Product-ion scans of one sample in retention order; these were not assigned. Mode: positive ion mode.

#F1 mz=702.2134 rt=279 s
702.2125	100
355.0703	64
371.1014	57
429.0891	42
445.1200	39
341.0179	29
281.0508	20
223.0633	14
266.9991	13
667.1760	12
297.0819	9
207.0320	5
519.1384	4
315.0935	3
685.1863	2
651.1449	2
503.1080	2
147.0660	2
463.1321	2
149.0444	2
73.0484	1
221.0850	1
324.9872	1
389.1137	1
699.9711	1
415.0337	1
268.9770	1

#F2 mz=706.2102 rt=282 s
706.2111	100
357.0682	26
373.0987	24
431.0882	17
433.0864	16
447.1187	14
671.1703	13
343.0152	13
359.0668	13
375.0988	12
449.1164	11
358.0688	11
374.0999	11
283.0488	10
432.0882	10
356.0705	10
371.1009	8
448.1187	7
355.0683	7
372.1030	7
344.0139	6
225.0607	5
345.0151	5
223.0625	5
268.9958	5
281.0523	4
266.9984	4
299.0793	4
341.0168	4
430.0868	4
446.1213	3
285.0471	3
297.0826	3
282.0511	3
689.1829	3
284.0479	3

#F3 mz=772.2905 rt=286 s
772.2925	100
88.1137	34
184.0725	13
650.0667	2
710.0945	1
88.0822	1

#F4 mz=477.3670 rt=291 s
477.3694	100
59.0628	26
460.2925	14
250.1816	2

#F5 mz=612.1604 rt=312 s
281.0510	100
355.0701	68
612.1622	59
297.0826	53
223.0631	22
595.1353	20
207.0319	13
299.0621	8
266.9995	6
373.0797	6
371.1016	4
265.0205	3
457.0122	2
487.0553	2
248.9898	2

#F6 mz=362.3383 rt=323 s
362.3382	100
241.9962	19
327.2491	12
164.0772	10
345.1702	8
327.1956	7
88.1158	5
113.0647	4
163.0742	4
327.2926	4
318.1572	4
240.9898	3
105.0543	3
123.1117	2
265.9002	2

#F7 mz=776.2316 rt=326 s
776.2323	100
371.1025	55
355.0710	54
445.1213	31
429.0901	30
281.0518	25
341.0189	22
503.1089	21
741.1960	21
266.9995	9
223.0639	9
297.0830	8
519.1385	8
415.0372	4
389.1120	4
207.0322	3
147.0656	2
221.0851	2
725.1633	1
149.0448	1
326.9651	1
73.0492	1
324.9863	1
315.0944	1

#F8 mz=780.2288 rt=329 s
780.2255	100
745.1871	13
373.0995	13
357.0685	12
447.1186	8
431.0855	7
283.0479	6
374.1030	5
371.1018	5
372.1021	5
358.0660	5
343.0157	5
355.0704	5
375.0979	5
356.0691	5
507.1041	5
449.1167	4
359.0652	4
281.0503	4
505.1069	4
433.0885	4
432.0858	3
448.1212	3
341.0180	3
282.0527	3
345.0157	3
344.0167	2
268.9940	2
223.0623	2
506.0984	2
299.0808	2
342.0203	2
429.0890	2
266.9975	2
430.0826	2
284.0497	2

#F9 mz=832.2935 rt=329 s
832.2891	100
74.0979	21
184.0760	2
88.1135	1

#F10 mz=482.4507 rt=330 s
264.2703	100
464.4470	83
282.2863	19
297.1531	13
482.4458	12
465.3768	9
283.1692	8
282.2741	7
133.0824	6
465.3627	5
446.4409	5
297.1653	4
200.2005	4
465.3307	4
464.4186	4
89.0564	3
59.0635	3
279.1383	1
252.2815	1
177.1126	1
177.1258	1
175.0898	1

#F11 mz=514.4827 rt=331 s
88.1140	100
514.4785	99
329.2182	34
413.2694	9
454.3668	6
89.0570	5

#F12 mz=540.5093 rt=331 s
59.0655	100
523.3937	56
540.5145	43
327.2027	33
88.1098	23
133.0883	7

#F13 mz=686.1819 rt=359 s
355.0703	100
686.1827	96
371.1010	92
281.0508	24
266.9999	18
429.0905	10
223.0640	10
297.0810	8
207.0312	5
373.0818	4
341.0173	4
669.1638	3
73.0483	1
447.0891	1

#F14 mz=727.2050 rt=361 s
727.2067	100
59.0622	18
725.5578	5
668.4880	3
410.9010	2

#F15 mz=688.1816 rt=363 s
688.1813	100
357.0684	34
355.0705	26
373.0995	21
356.0721	17
371.0999	16
281.0508	15
283.0497	10
372.1011	9
431.0880	8
223.0638	8
282.0527	6
297.0827	5
429.0892	5
299.0809	4
266.9989	4
225.0610	4
671.1569	3
268.9987	3
430.0889	3
207.0330	3
209.0294	2
343.0154	2
341.0184	2
375.0810	2
298.0826	2
224.0644	2
268.0000	2
449.0965	1
342.0164	1
503.2964	1
208.0313	1
374.0801	1
133.0855	1

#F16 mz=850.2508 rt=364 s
850.2521	100
355.0711	56
371.1021	41
445.1210	25
429.0892	22
815.2147	20
341.0187	16
281.0511	15
503.1083	8
266.9992	7
297.0831	5
223.0633	5
519.1395	5
577.1262	3
415.0369	2
221.0842	2
207.0324	2
593.1592	1
389.1138	1
147.0648	1
799.1858	1
463.1291	1
324.9868	1

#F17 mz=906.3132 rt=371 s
906.3105	100
808.5032	19
74.0982	10
751.1208	4
846.4547	4
721.4879	3
429.0854	3
721.4544	2
846.4821	2
629.5582	1

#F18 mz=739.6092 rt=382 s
680.4998	100
556.5068	58
516.5131	2
146.9823	2
534.5270	1

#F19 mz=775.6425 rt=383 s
717.5908	100
184.0734	23
775.6453	13
699.5809	1

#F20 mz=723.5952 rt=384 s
723.5998	100
664.5255	31
540.5349	15
510.5267	2
516.5106	1
534.5220	1
516.5311	1

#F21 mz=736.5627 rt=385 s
736.5626	100
516.5171	8
534.5235	8
707.0312	8
696.4677	3
469.8066	2
579.5338	2
294.2809	2
707.5341	1
346.0101	1
264.2667	1
645.0245	1
611.2562	1
666.4634	1

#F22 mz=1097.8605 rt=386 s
739.5741	100
1097.8650	63
680.5013	16
740.5762	8
556.5098	6

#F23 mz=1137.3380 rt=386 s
1137.3440	100
739.5697	73
1106.3513	21
740.5726	16
680.5051	11
1106.8531	6
1076.8032	5
818.5334	5
556.5012	4
717.5930	4
718.5917	3
1094.2993	2
818.4993	2
718.6176	2
879.5227	2
1105.8357	1
681.5060	1
741.5597	1
184.0727	1
1107.3053	1
681.5278	1
731.6171	1
1133.6700	1
741.6269	1
723.6128	1
516.5130	1

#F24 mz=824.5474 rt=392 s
824.5518	100
739.5738	88
680.4997	25
556.5045	10
554.2194	5
659.4573	3
762.5544	3
793.5178	2
742.5854	1
764.5680	1
658.4657	1
793.5505	1

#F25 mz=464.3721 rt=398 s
74.0983	100
464.3749	75
429.0905	28
171.1332	20
417.3154	18
431.0751	16
343.0172	11
447.3312	6
177.0685	4
137.0126	3

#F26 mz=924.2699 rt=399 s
924.2694	100
371.1025	45
355.0712	45
429.0899	40
445.1211	29
889.2339	24
341.0189	16
281.0523	12
503.1092	7
266.9992	6
519.1389	6
223.0639	4
297.0834	4
651.1459	2
415.0389	2
221.0847	2
577.1255	2
207.0330	2
873.1998	1
593.1600	1
667.1767	1
147.0658	1
295.1046	1
463.1312	1
324.9877	1
369.1234	1

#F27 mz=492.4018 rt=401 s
102.1287	100
492.4020	50
475.2992	40
363.1692	38
419.2330	24
307.1099	16
251.0489	15
369.0235	10
411.1147	6
149.0208	5
88.1126	5
475.2071	4
433.2637	4
325.2204	3
475.3756	3
475.3286	3
457.3012	3
74.0951	3
251.0653	2
101.1084	2
60.0803	2

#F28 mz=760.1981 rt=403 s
760.2017	100
371.1009	57
355.0712	40
429.0891	12
281.0514	11
267.0010	7
223.0645	7
341.0190	5
445.1212	5
297.0828	3
207.0329	3
447.0947	2
373.0833	2
521.1241	1
579.5384	1
503.1066	1

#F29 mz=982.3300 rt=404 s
982.3318	100
74.1000	13
964.6960	5
922.4915	4
841.7637	2
785.1489	2

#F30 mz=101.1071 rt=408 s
101.1103	100
59.0641	48
83.0863	5
60.0483	4
84.0882	3
55.0615	3
59.0858	2

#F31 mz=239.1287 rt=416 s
163.0741	100
105.0332	36
180.9850	15
197.0921	14
59.0538	11
133.0850	10
95.0601	8
209.1073	8
80.9515	8
84.0803	5
128.0373	3
80.9461	3
77.0428	2

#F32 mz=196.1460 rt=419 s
113.9515	100
154.9753	61
196.1437	54
154.0991	33
69.9625	13
154.9901	9
136.0244	6
179.0886	5
112.0499	3
71.9441	2

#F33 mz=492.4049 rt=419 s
102.1283	100
492.4081	57
475.2996	36
363.1725	35
419.2411	17
307.1090	11
251.0459	9
419.2278	9
419.2620	6
475.1830	5
88.1175	3
60.0846	3
369.0070	3
307.0970	2
149.0305	2
475.3274	2
102.1071	1
475.2306	1
100.1124	1
101.1129	1

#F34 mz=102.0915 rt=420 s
60.0478	100
102.0931	74
60.0837	18
58.0688	7
74.0991	5
72.0823	3
57.0733	1

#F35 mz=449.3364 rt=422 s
449.3360	100
59.0630	45
197.1297	3

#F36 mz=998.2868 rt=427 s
998.2889	100
371.1025	31
355.0710	29
429.0897	24
445.1212	21
963.2531	17
503.1076	13
341.0192	11
281.0518	10
519.1399	4
266.9994	4
297.0841	2
223.0634	2
415.0396	2
221.0849	2
725.1638	1
947.2278	1
741.1981	1
207.0333	1
593.1569	1
147.0653	1
577.1286	1
295.1035	1
651.1406	1

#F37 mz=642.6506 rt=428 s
642.6448	100
574.5145	36
88.1134	16
537.5333	12
89.1158	11
560.5551	9
535.5145	9
574.5333	6
265.2639	4
90.0702	1

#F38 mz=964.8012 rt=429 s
574.5163	100
964.7875	52
413.2647	18

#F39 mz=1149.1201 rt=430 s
534.5234	100
552.5324	90
597.5913	23
1104.0592	20
1149.1122	8
264.2649	8
516.5247	5
445.1215	5
371.1005	5
356.0732	5
597.4781	4

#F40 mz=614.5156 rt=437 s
614.5169	100
100.1137	28
563.3466	14
579.3808	14
429.2361	10
281.0185	9
597.3914	8
267.0008	4
133.0851	4
295.0330	3
383.2164	2
177.1117	2
103.0424	2
459.0118	2
309.0608	2
549.3248	2
191.0913	2
521.2584	1
238.9666	1
89.0611	1
268.9761	1
549.3015	1
489.0638	1
297.0086	1
224.9514	1
252.9895	1
309.0435	1
235.1212	1
597.4587	1
83.0892	1
251.1609	1
85.1068	1
279.1432	1
551.3131	1
549.3430	1
535.2821	1

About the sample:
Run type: standard
Material: lipid standards
Method: positive mode
Dataset: Metabolomics Workbench ST000674 - GNPS - Bmal1-ethanol based diet and liver injury
